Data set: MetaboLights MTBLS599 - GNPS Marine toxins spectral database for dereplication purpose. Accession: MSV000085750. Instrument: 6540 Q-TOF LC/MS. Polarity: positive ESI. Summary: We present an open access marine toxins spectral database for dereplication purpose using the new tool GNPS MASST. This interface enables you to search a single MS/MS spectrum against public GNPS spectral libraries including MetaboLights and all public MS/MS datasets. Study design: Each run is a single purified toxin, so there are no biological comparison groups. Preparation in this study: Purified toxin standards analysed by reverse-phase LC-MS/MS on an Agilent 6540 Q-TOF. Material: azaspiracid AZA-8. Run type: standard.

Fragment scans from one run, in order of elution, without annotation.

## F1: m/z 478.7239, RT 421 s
(60.044 30);(60.081 13);(62.929 56);
(64.927 25);(65.038 8);(67.054 38);
(69.069 33);(70.065 22);(71.049 34);
(71.085 36);(73.028 15);(77.038 20);
(79.053 17);(81.069 34);(83.085 23);
(85.101 18);(87.044 19);(88.075 13);
(89.059 100);(91.054 19);(93.069 19);
(95.085 33);(97.065 11);(97.101 13);
(105.069 11);(107.084 12);(109.027 10);
(109.100 21);(119.085 10);(121.100 13);
(123.080 15);(133.086 18);(184.072 15);
(197.079 19);(264.267 13);(283.262 26)

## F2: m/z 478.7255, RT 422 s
(60.044 23);(60.080 16);(62.928 72);
(64.927 28);(65.038 18);(67.054 43);
(69.069 38);(70.065 26);(71.049 32);
(71.085 44);(73.028 27);(73.065 14);
(77.038 21);(79.054 24);(81.070 38);
(83.085 28);(85.100 17);(87.044 25);
(88.075 15);(89.059 100);(91.054 28);
(93.069 22);(95.085 35);(97.065 12);
(97.100 15);(105.068 11);(107.085 18);
(109.100 19);(119.084 13);(121.101 14);
(123.115 14);(133.086 21);(184.072 16);
(197.080 20);(264.267 12);(283.263 37)

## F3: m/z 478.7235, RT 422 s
(60.045 20);(60.080 12);(62.928 53);
(64.927 23);(65.038 12);(67.053 40);
(69.069 32);(70.065 20);(71.049 33);
(71.085 41);(73.028 21);(73.065 10);
(77.038 24);(79.053 24);(81.069 35);
(83.085 29);(85.100 19);(87.043 20);
(88.075 12);(89.059 100);(91.053 24);
(93.069 18);(95.085 30);(97.064 11);
(97.100 18);(105.070 13);(107.085 19);
(109.100 25);(121.100 15);(123.116 10);
(133.086 21);(184.073 13);(197.080 16);
(264.268 12);(283.262 28);(311.294 9)

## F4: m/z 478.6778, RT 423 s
(60.038 21);(60.075 18);(62.922 59);
(64.921 30);(65.031 13);(67.047 33);
(69.062 33);(70.058 26);(71.042 28);
(71.078 51);(73.021 20);(77.030 27);
(79.046 19);(81.061 41);(83.077 31);
(85.092 14);(87.035 22);(88.066 13);
(89.050 100);(91.044 27);(93.060 18);
(95.076 37);(97.055 11);(97.090 16);
(107.074 16);(109.016 11);(109.053 11);
(109.090 26);(119.072 10);(121.088 12);
(123.068 11);(133.073 19);(184.054 12);
(197.060 18);(264.241 11);(283.234 28)

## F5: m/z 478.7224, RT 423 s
(60.044 21);(60.080 17);(62.929 63);
(64.927 27);(65.038 11);(67.054 46);
(69.070 37);(70.064 24);(71.049 29);
(71.085 49);(73.029 17);(77.038 23);
(79.053 20);(81.069 36);(83.085 24);
(85.100 18);(87.043 20);(88.075 14);
(89.059 100);(91.053 29);(93.070 17);
(95.085 30);(97.100 20);(105.069 11);
(107.084 14);(109.028 14);(109.100 28);
(119.084 12);(121.099 10);(123.080 10);
(123.116 12);(133.085 18);(184.073 14);
(197.080 23);(264.267 12);(283.262 28)

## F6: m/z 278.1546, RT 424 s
(60.044 27);(60.080 13);(62.928 66);
(64.927 26);(65.038 11);(67.054 41);
(68.050 10);(69.069 43);(70.065 23);
(71.049 34);(71.085 42);(73.028 23);
(77.038 27);(79.054 27);(80.050 10);
(81.069 35);(83.085 30);(85.101 19);
(87.043 23);(88.075 15);(89.059 100);
(91.053 33);(93.069 16);(95.085 40);
(97.101 16);(105.069 14);(107.084 12);
(109.100 34);(119.085 13);(121.100 13);
(123.080 13);(123.116 12);(133.086 22);
(184.072 15);(197.079 20);(264.267 10)

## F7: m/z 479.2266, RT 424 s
(60.044 20);(60.080 16);(62.929 53);
(64.927 25);(65.038 10);(67.054 35);
(69.069 37);(70.065 20);(71.049 29);
(71.085 40);(73.028 17);(77.038 24);
(79.054 19);(81.069 37);(83.085 17);
(85.100 12);(87.044 26);(88.074 13);
(89.059 100);(90.976 11);(91.054 37);
(93.070 16);(95.085 34);(97.065 12);
(97.100 14);(107.085 14);(109.027 12);
(109.100 21);(121.100 12);(123.080 12);
(123.116 10);(133.086 19);(184.072 12);
(197.080 21);(264.267 11);(283.262 30)

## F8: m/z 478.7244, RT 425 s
(60.045 29);(60.080 14);(62.928 58);
(64.927 21);(65.038 10);(67.054 33);
(69.070 34);(70.065 22);(71.049 26);
(71.085 44);(73.028 20);(73.065 11);
(77.038 23);(79.054 16);(80.050 9);
(81.070 35);(83.085 29);(85.101 14);
(87.044 21);(88.075 13);(89.059 100);
(91.054 41);(93.069 17);(95.085 31);
(97.064 9);(97.101 13);(107.085 13);
(109.100 19);(119.085 11);(121.099 11);
(123.079 9);(133.086 18);(184.073 13);
(197.080 19);(264.267 10);(283.262 33)

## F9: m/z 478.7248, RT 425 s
(60.044 30);(60.080 17);(62.929 75);
(64.927 35);(67.053 47);(69.069 47);
(70.065 34);(71.049 33);(71.085 49);
(73.028 31);(77.038 22);(79.054 22);
(80.050 15);(81.069 52);(83.085 27);
(85.100 20);(87.044 27);(88.075 19);
(89.059 100);(91.053 42);(93.069 19);
(95.085 50);(97.065 13);(97.100 14);
(107.084 16);(109.028 14);(109.100 28);
(121.101 15);(123.079 16);(123.116 13);
(133.085 26);(133.097 14);(184.072 13);
(197.080 22);(264.267 15);(283.262 41)

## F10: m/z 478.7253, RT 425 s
(60.044 22);(60.081 12);(62.929 69);
(64.926 31);(65.038 13);(67.054 39);
(69.069 44);(70.066 27);(71.049 26);
(71.085 51);(73.028 24);(77.038 26);
(79.054 22);(81.069 39);(83.085 26);
(85.100 23);(87.044 26);(89.059 100);
(91.054 40);(93.069 23);(95.085 36);
(97.065 12);(97.101 15);(101.059 11);
(102.090 13);(107.085 15);(109.028 13);
(109.100 26);(121.100 17);(123.079 10);
(123.115 14);(133.086 29);(184.072 13);
(197.080 19);(264.267 12);(283.262 42)

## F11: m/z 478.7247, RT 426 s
(60.045 24);(60.081 13);(62.929 64);
(64.927 29);(67.054 36);(69.069 39);
(70.065 15);(71.049 29);(71.085 47);
(73.028 19);(77.038 29);(79.054 21);
(81.069 39);(83.085 32);(85.101 21);
(87.043 28);(88.075 17);(89.059 100);
(91.054 35);(93.070 19);(95.085 38);
(97.066 10);(97.101 19);(102.091 17);
(107.084 21);(109.100 19);(111.081 9);
(121.100 12);(123.080 9);(123.116 12);
(133.086 22);(135.116 13);(184.073 11);
(197.079 17);(264.267 11);(283.262 42)

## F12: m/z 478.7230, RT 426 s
(60.044 27);(60.081 16);(62.929 67);
(64.926 29);(65.038 13);(67.054 40);
(69.070 39);(70.066 25);(71.049 29);
(71.085 46);(73.028 19);(77.038 28);
(79.054 26);(81.069 35);(83.085 31);
(85.101 17);(87.043 19);(88.075 12);
(89.059 100);(91.053 34);(93.069 17);
(95.085 35);(97.065 14);(97.100 13);
(101.059 14);(102.090 17);(107.084 17);
(109.100 26);(123.080 11);(123.115 14);
(133.086 22);(135.116 13);(184.072 15);
(197.080 19);(264.267 12);(283.262 43)

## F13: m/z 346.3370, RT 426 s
(60.044 22);(60.081 14);(62.929 71);
(64.927 25);(65.038 12);(67.054 38);
(69.069 40);(70.065 24);(71.048 25);
(71.085 51);(73.028 16);(77.038 23);
(79.054 17);(81.069 42);(83.085 31);
(85.101 18);(87.043 18);(88.074 10);
(89.059 100);(91.053 26);(93.069 17);
(95.085 38);(97.100 14);(101.059 10);
(102.091 20);(105.070 10);(107.084 10);
(109.101 20);(119.085 10);(121.101 11);
(123.115 18);(133.087 24);(184.073 13);
(197.080 15);(264.267 10);(283.262 48)

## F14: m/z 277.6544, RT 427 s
(60.044 27);(60.080 15);(62.929 65);
(64.926 28);(67.054 46);(69.069 42);
(70.065 30);(71.049 28);(71.085 51);
(73.027 21);(73.064 12);(77.038 30);
(79.054 19);(81.069 55);(83.085 31);
(85.101 23);(87.043 24);(89.059 100);
(91.054 30);(93.069 22);(95.085 44);
(97.064 12);(97.100 21);(101.060 11);
(102.091 20);(105.068 17);(107.084 16);
(109.100 30);(121.100 15);(123.080 16);
(123.116 22);(125.095 11);(133.086 26);
(184.072 14);(197.080 19);(264.267 11)

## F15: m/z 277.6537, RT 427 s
(60.044 18);(60.081 14);(62.928 79);
(64.927 33);(65.038 11);(67.053 40);
(69.069 37);(70.065 26);(71.049 30);
(71.085 47);(73.028 23);(77.038 26);
(79.054 20);(81.069 44);(83.084 32);
(85.100 24);(87.043 23);(88.075 13);
(89.059 100);(91.054 29);(93.069 25);
(94.065 11);(95.085 38);(97.064 13);
(97.100 18);(102.091 21);(105.069 13);
(107.084 19);(109.101 25);(119.084 13);
(121.100 13);(123.080 11);(123.116 24);
(133.086 26);(135.116 12);(264.267 12)

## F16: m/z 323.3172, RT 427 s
(60.044 23);(60.080 15);(62.929 71);
(64.927 35);(65.038 11);(67.054 41);
(69.070 44);(70.065 26);(71.049 23);
(71.085 46);(73.028 17);(77.037 21);
(79.054 25);(81.069 48);(83.085 22);
(85.101 22);(87.044 28);(88.074 14);
(89.059 100);(91.053 23);(93.069 18);
(95.084 40);(97.065 15);(97.101 18);
(102.091 25);(107.085 17);(109.100 21);
(121.100 15);(123.080 13);(123.116 18);
(133.085 17);(133.096 11);(135.116 12);
(197.080 12);(264.268 11);(283.261 53)

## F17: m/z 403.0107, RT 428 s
(60.044 20);(60.080 16);(62.929 52);
(64.927 25);(65.038 13);(67.054 42);
(69.069 35);(70.065 25);(71.048 24);
(71.085 45);(73.028 25);(77.038 25);
(79.054 20);(81.069 50);(83.085 33);
(85.101 19);(87.044 25);(88.075 11);
(89.059 100);(91.054 26);(93.069 14);
(95.085 40);(97.064 12);(97.100 16);
(101.060 10);(102.090 18);(107.085 12);
(109.100 24);(121.101 16);(123.080 11);
(123.116 18);(133.086 18);(133.098 10);
(184.072 16);(264.267 11);(283.262 47)

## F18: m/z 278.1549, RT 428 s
(60.044 19);(62.929 59);(64.927 22);
(67.054 39);(69.070 36);(70.065 21);
(71.048 26);(71.085 47);(73.028 18);
(77.038 25);(79.054 16);(81.069 35);
(83.085 26);(84.081 10);(85.101 18);
(87.044 20);(88.074 11);(89.059 100);
(91.054 26);(93.069 13);(95.085 36);
(97.065 11);(97.100 21);(101.059 10);
(102.091 21);(105.069 9);(107.085 11);
(109.100 18);(119.085 9);(121.100 11);
(123.079 11);(123.116 14);(133.086 22);
(184.072 14);(197.079 10);(264.266 9)

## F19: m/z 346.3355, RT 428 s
(60.044 19);(60.081 12);(62.928 55);
(64.927 26);(65.038 11);(67.054 39);
(69.069 40);(70.065 25);(71.049 23);
(71.085 39);(73.028 13);(77.038 23);
(79.054 17);(81.069 35);(83.085 26);
(85.101 17);(87.043 22);(88.075 10);
(89.059 100);(91.053 26);(93.069 17);
(95.085 34);(97.065 14);(97.100 16);
(102.091 15);(105.069 10);(107.084 12);
(109.100 20);(121.101 13);(123.080 11);
(123.116 16);(133.085 23);(184.073 11);
(197.079 10);(264.267 12);(283.262 43)

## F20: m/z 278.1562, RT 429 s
(60.044 21);(60.080 11);(62.928 78);
(64.927 34);(67.053 43);(69.070 37);
(70.065 27);(71.049 26);(71.085 41);
(72.081 12);(73.028 21);(73.064 13);
(77.038 31);(79.054 17);(81.069 44);
(83.085 29);(85.028 9);(85.100 19);
(87.043 22);(88.075 13);(89.059 100);
(91.054 24);(93.068 16);(95.084 37);
(97.064 12);(97.100 19);(102.091 21);
(105.069 10);(107.084 14);(109.100 22);
(121.100 14);(123.079 12);(123.116 14);
(133.087 24);(184.072 11);(264.267 14)

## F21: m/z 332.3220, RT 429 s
(60.044 19);(60.080 10);(62.928 71);
(64.927 30);(65.039 9);(67.054 43);
(69.069 36);(70.065 19);(71.049 26);
(71.085 43);(73.028 20);(77.039 27);
(79.054 23);(81.069 40);(83.085 32);
(85.101 20);(87.044 22);(88.075 18);
(89.059 100);(91.054 36);(93.069 18);
(95.085 38);(97.065 9);(97.101 14);
(102.091 9);(105.069 12);(107.085 14);
(109.100 26);(121.099 11);(123.080 13);
(123.115 16);(133.084 22);(133.100 11);
(184.072 14);(264.267 14);(283.262 38)

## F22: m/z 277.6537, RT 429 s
(60.044 19);(60.081 10);(62.929 65);
(64.926 30);(65.038 13);(67.054 40);
(69.069 31);(70.065 28);(71.049 22);
(71.085 41);(73.028 21);(73.064 12);
(77.038 24);(79.054 16);(81.070 38);
(83.085 28);(85.101 19);(87.043 24);
(88.075 14);(89.059 100);(91.054 29);
(93.069 21);(95.085 35);(97.101 16);
(101.059 12);(102.091 10);(105.069 10);
(107.084 15);(109.067 10);(109.100 22);
(119.085 11);(121.100 14);(123.080 13);
(123.116 12);(133.085 19);(184.072 12)

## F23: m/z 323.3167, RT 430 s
(60.044 18);(60.081 15);(62.928 73);
(64.927 23);(67.054 44);(69.069 48);
(70.065 22);(71.048 26);(71.085 57);
(73.028 17);(73.064 16);(77.038 27);
(79.053 25);(81.069 47);(83.085 29);
(85.100 23);(87.043 31);(88.075 17);
(89.059 100);(91.054 32);(93.069 19);
(95.085 40);(97.100 20);(101.059 11);
(105.069 12);(107.084 15);(109.100 30);
(119.085 12);(121.100 14);(123.080 15);
(123.116 13);(133.085 26);(133.098 14);
(184.072 14);(264.266 14);(283.261 30)

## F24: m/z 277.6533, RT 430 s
(60.044 23);(62.928 89);(64.927 30);
(65.039 12);(67.054 56);(69.069 50);
(70.066 29);(71.048 31);(71.085 58);
(73.028 24);(73.064 14);(77.038 31);
(79.053 22);(81.069 49);(83.085 35);
(85.101 29);(87.044 26);(88.075 14);
(89.059 100);(91.054 24);(93.069 24);
(95.085 57);(97.065 14);(97.101 23);
(105.069 14);(107.084 18);(109.100 35);
(119.085 14);(121.100 14);(123.080 16);
(123.116 14);(133.085 24);(133.097 14);
(184.072 17);(197.080 14);(264.268 13)

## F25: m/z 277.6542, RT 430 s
(60.044 14);(60.081 14);(62.928 64);
(64.927 24);(67.054 44);(69.070 41);
(70.065 21);(71.049 28);(71.085 49);
(73.028 17);(73.064 16);(77.038 25);
(79.053 20);(81.070 36);(83.049 10);
(83.085 30);(85.100 20);(87.044 24);
(88.075 12);(89.059 100);(91.053 25);
(93.069 23);(95.085 42);(97.064 15);
(97.101 17);(105.069 10);(107.084 16);
(109.065 9);(109.101 29);(121.100 16);
(123.080 11);(123.116 11);(133.087 23);
(135.116 10);(184.072 12);(264.267 10)

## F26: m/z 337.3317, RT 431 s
(60.044 18);(62.929 54);(64.927 29);
(67.054 46);(69.069 45);(70.064 20);
(71.049 25);(71.085 50);(73.028 22);
(73.064 21);(77.038 26);(79.053 28);
(81.070 47);(83.048 12);(83.085 37);
(85.101 20);(87.044 21);(89.059 100);
(91.053 29);(93.069 16);(95.085 40);
(97.066 14);(97.101 19);(101.058 12);
(105.070 13);(107.084 16);(109.100 35);
(119.084 11);(121.100 18);(123.080 16);
(123.115 12);(133.085 21);(133.096 13);
(184.073 12);(264.267 11);(283.262 29)

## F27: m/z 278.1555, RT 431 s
(60.044 19);(62.929 73);(64.927 33);
(67.054 51);(69.069 47);(70.065 32);
(71.049 26);(71.085 51);(73.028 22);
(73.064 17);(77.038 29);(79.053 25);
(81.070 46);(83.085 39);(85.100 20);
(87.044 23);(89.059 100);(91.053 29);
(93.069 22);(95.085 50);(97.064 17);
(97.101 13);(101.059 11);(105.069 12);
(107.084 18);(109.100 33);(119.085 14);
(121.099 14);(123.080 18);(123.116 14);
(133.086 23);(133.099 13);(135.115 11);
(184.072 17);(197.081 11);(264.268 12)

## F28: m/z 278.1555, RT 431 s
(60.044 17);(62.929 67);(64.927 32);
(65.038 13);(67.054 47);(69.069 43);
(70.065 26);(71.049 29);(71.085 52);
(73.027 26);(73.064 31);(77.038 27);
(79.053 28);(81.069 54);(83.085 37);
(85.101 18);(87.044 30);(89.059 100);
(91.054 35);(93.069 27);(95.085 49);
(97.065 16);(97.100 16);(101.060 11);
(105.069 10);(107.084 19);(109.100 31);
(115.075 13);(119.084 13);(121.100 21);
(123.080 18);(133.085 23);(133.096 12);
(135.115 11);(184.074 21);(264.267 11)

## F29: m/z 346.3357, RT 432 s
(60.044 20);(62.929 61);(64.926 26);
(65.038 11);(67.054 52);(69.070 40);
(70.065 21);(71.048 27);(71.085 50);
(73.028 17);(73.065 22);(77.038 22);
(79.053 23);(81.069 36);(83.085 27);
(85.101 18);(87.044 25);(89.059 100);
(91.054 23);(93.069 21);(95.085 50);
(97.064 18);(97.101 17);(101.060 11);
(105.069 13);(107.084 18);(109.100 30);
(121.100 16);(123.080 13);(123.115 18);
(133.085 24);(133.099 13);(184.072 17);
(264.267 11);(283.262 30);(309.278 13)

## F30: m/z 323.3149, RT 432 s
(60.044 19);(60.081 19);(62.929 80);
(64.927 33);(67.053 41);(69.069 54);
(70.065 26);(71.049 37);(71.085 63);
(73.028 25);(73.064 25);(77.038 34);
(79.054 27);(81.069 54);(83.085 34);
(85.100 23);(87.043 32);(89.059 100);
(91.054 36);(93.069 22);(95.085 60);
(97.065 17);(97.100 21);(99.044 13);
(101.059 13);(105.069 17);(107.084 20);
(109.100 35);(119.084 13);(121.100 21);
(123.080 16);(133.086 29);(184.073 19);
(264.266 14);(283.262 35);(309.277 17)

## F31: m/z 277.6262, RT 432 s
(60.038 20);(60.074 12);(62.922 63);
(64.920 21);(67.047 49);(69.063 43);
(70.058 25);(71.042 27);(71.078 52);
(73.021 25);(73.057 19);(77.031 26);
(79.046 24);(81.061 37);(83.077 37);
(85.056 13);(85.092 16);(87.035 21);
(88.066 11);(89.050 100);(91.044 31);
(93.060 22);(95.075 47);(97.055 12);
(97.091 18);(101.050 12);(105.059 14);
(107.073 19);(109.090 29);(119.073 10);
(121.087 17);(123.067 14);(123.103 10);
(133.072 24);(184.055 16);(264.240 11)

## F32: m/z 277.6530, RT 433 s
(60.044 13);(60.080 15);(62.928 71);
(64.927 30);(65.038 14);(67.054 49);
(69.070 44);(70.065 30);(71.048 29);
(71.085 55);(73.028 20);(73.064 19);
(77.038 25);(79.053 20);(81.069 58);
(83.085 26);(85.101 20);(87.044 22);
(89.059 100);(91.054 30);(93.069 34);
(95.084 41);(97.065 11);(97.101 14);
(101.059 14);(105.069 13);(107.085 19);
(109.101 25);(111.081 13);(113.059 12);
(121.100 17);(123.080 14);(123.116 11);
(133.086 21);(184.073 16);(264.268 13)

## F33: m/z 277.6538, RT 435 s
(60.045 13);(60.080 10);(62.928 59);
(64.926 27);(65.038 10);(67.054 43);
(69.069 37);(70.065 22);(71.049 22);
(71.085 45);(72.081 10);(73.028 21);
(73.064 12);(77.038 24);(79.054 21);
(81.069 38);(83.085 27);(85.101 16);
(87.043 29);(89.059 100);(91.054 24);
(93.069 20);(95.085 36);(97.064 10);
(97.101 16);(101.059 11);(105.069 12);
(107.085 16);(109.100 22);(111.116 9);
(121.100 12);(123.080 13);(123.115 9);
(133.086 23);(184.073 16);(264.267 10)

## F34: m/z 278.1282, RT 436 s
(60.038 17);(60.075 16);(62.923 66);
(64.920 28);(65.031 11);(67.047 39);
(69.063 48);(70.058 23);(71.042 24);
(71.078 35);(73.021 17);(77.031 26);
(79.046 20);(81.062 33);(83.077 26);
(85.056 9);(85.092 23);(87.035 22);
(88.067 12);(89.051 100);(91.045 23);
(93.060 20);(94.056 9);(95.076 34);
(97.055 10);(97.091 17);(105.059 14);
(107.074 18);(109.090 33);(119.073 11);
(121.089 16);(123.068 14);(133.075 18);
(135.102 10);(184.054 13);(264.242 11)

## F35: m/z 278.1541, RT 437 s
(60.044 13);(60.081 12);(62.928 63);
(64.927 26);(65.038 10);(67.054 36);
(69.070 39);(70.065 22);(71.049 21);
(71.085 37);(72.081 8);(73.028 18);
(73.064 8);(77.038 21);(79.054 18);
(81.069 35);(83.085 29);(85.100 17);
(87.043 24);(88.076 8);(89.059 100);
(91.054 19);(93.069 23);(95.085 31);
(97.064 11);(97.100 13);(101.059 9);
(107.085 16);(109.099 25);(121.099 18);
(123.079 12);(123.116 9);(133.086 19);
(135.116 10);(184.072 14);(264.267 14)

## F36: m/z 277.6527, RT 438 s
(60.044 20);(60.080 14);(62.929 71);
(64.926 29);(65.038 12);(67.053 41);
(69.069 45);(70.065 28);(71.048 25);
(71.085 46);(73.028 26);(77.038 24);
(79.053 26);(80.050 13);(81.069 42);
(83.085 33);(85.101 19);(87.044 28);
(88.075 10);(89.059 100);(91.054 29);
(93.069 23);(95.085 45);(97.066 14);
(97.100 15);(101.059 10);(105.069 10);
(107.084 21);(109.101 27);(121.100 14);
(123.079 12);(123.115 10);(133.087 23);
(135.116 11);(184.071 14);(264.266 14)

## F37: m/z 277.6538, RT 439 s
(60.044 17);(60.081 10);(62.929 62);
(64.927 33);(65.038 12);(67.054 35);
(69.069 46);(70.066 25);(71.049 22);
(71.085 44);(73.028 27);(77.039 23);
(79.054 28);(80.051 11);(81.069 42);
(83.084 29);(85.100 16);(87.044 31);
(88.076 15);(89.059 100);(91.053 28);
(93.069 18);(94.066 9);(95.085 38);
(97.064 15);(97.100 17);(105.069 12);
(107.085 12);(109.100 27);(111.083 9);
(119.084 15);(121.100 15);(123.080 13);
(133.087 20);(184.072 14);(264.267 14)

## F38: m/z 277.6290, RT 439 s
(60.039 13);(60.075 13);(62.923 62);
(64.921 28);(65.032 10);(67.048 42);
(69.063 36);(70.059 19);(71.042 22);
(71.079 34);(72.074 10);(73.021 20);
(77.031 23);(79.046 23);(81.062 37);
(83.078 32);(85.093 17);(87.036 24);
(88.067 9);(89.051 100);(91.045 25);
(93.061 17);(95.076 38);(97.056 10);
(97.092 15);(101.050 13);(105.059 12);
(107.074 18);(109.090 20);(119.075 12);
(121.090 11);(123.068 9);(123.105 10);
(133.073 18);(184.055 17);(264.244 11)

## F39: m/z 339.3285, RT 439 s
(60.045 16);(60.080 13);(62.929 78);
(64.926 32);(65.038 9);(67.054 44);
(69.069 46);(70.065 26);(71.048 28);
(71.085 52);(73.028 21);(77.038 24);
(79.053 24);(81.069 34);(83.085 32);
(85.101 19);(87.043 22);(88.075 14);
(89.059 100);(91.054 32);(93.069 27);
(95.085 41);(97.064 10);(97.100 13);
(105.068 12);(107.084 16);(109.100 26);
(111.117 10);(121.100 16);(123.080 16);
(123.115 9);(133.086 26);(184.072 13);
(264.267 12);(283.263 25);(309.278 17)

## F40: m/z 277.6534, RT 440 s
(60.044 16);(60.081 12);(62.929 59);
(64.926 31);(65.038 12);(67.053 48);
(69.070 40);(70.065 22);(71.048 23);
(71.085 40);(73.028 26);(77.038 22);
(79.054 15);(81.070 36);(83.049 10);
(83.085 29);(85.101 22);(87.043 20);
(88.075 12);(89.059 100);(91.054 30);
(93.069 23);(94.065 10);(95.085 31);
(97.063 11);(97.100 15);(105.069 9);
(107.085 15);(109.101 27);(119.084 10);
(121.099 17);(123.080 15);(123.115 10);
(133.085 20);(133.099 11);(184.073 14)
